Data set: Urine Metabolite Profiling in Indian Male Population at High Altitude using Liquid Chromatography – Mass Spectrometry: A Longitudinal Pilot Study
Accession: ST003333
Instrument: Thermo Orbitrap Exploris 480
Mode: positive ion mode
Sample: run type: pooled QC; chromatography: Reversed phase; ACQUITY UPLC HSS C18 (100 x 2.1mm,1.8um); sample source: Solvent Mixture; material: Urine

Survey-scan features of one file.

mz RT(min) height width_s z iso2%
105.0336 0.05 4.8e6 10 - -
102.1278 0.10 1.8e7 10 - -
130.0500 0.15 4.4e6 9 - -
102.1278 0.21 1.7e7 9 - -
152.0708 0.23 4.7e6 27 - -
105.0336 0.30 4.6e6 4 - -
180.0658 0.31 6.3e6 25 - -
149.0235 0.31 2.5e6 24 - -
130.0500 0.33 4.4e6 10 - -
128.0456 0.36 3.8e6 24 - -
105.0336 0.41 4.7e6 8 - -
130.0500 0.43 4.2e6 11 - -
105.0336 0.54 4.5e6 14 - -
118.0864 0.56 3.6e6 26 - -
203.2233 0.57 3.3e6 4 - -
268.9482 0.64 2.1e6 4 - -
148.0261 0.65 2.0e7 6 1 -
142.0464 0.65 1.7e7 6 1 17
123.0405 0.65 1.5e7 6 1 16
265.0160 0.65 1.4e7 5 1 27
171.0421 0.65 1.3e7 6 1 6
143.9970 0.65 1.3e7 6 - -
257.9776 0.65 1.3e7 5 - -
284.0218 0.65 1.2e7 6 1 28
163.0029 0.65 1.1e7 6 - -
146.0300 0.65 1.1e7 6 - -
124.0358 0.65 1.0e7 5 - -
276.9834 0.65 9.9e6 5 1 13
165.0359 0.65 9.1e6 5 1 13
224.9900 0.65 8.8e6 5 1 22
205.0247 0.65 8.6e6 6 - -
190.0480 0.65 8.3e6 6 - -
167.0130 0.65 8.2e6 6 - -
442.9614 0.65 7.8e6 4 - -
100.0245 0.65 6.6e6 6 1 20
161.0522 0.65 6.4e6 6 - -
186.0189 0.65 6.1e6 6 - -
156.0144 0.65 5.8e6 6 - -
188.0519 0.65 5.6e6 6 - -
286.9589 0.65 5.2e6 4 - -
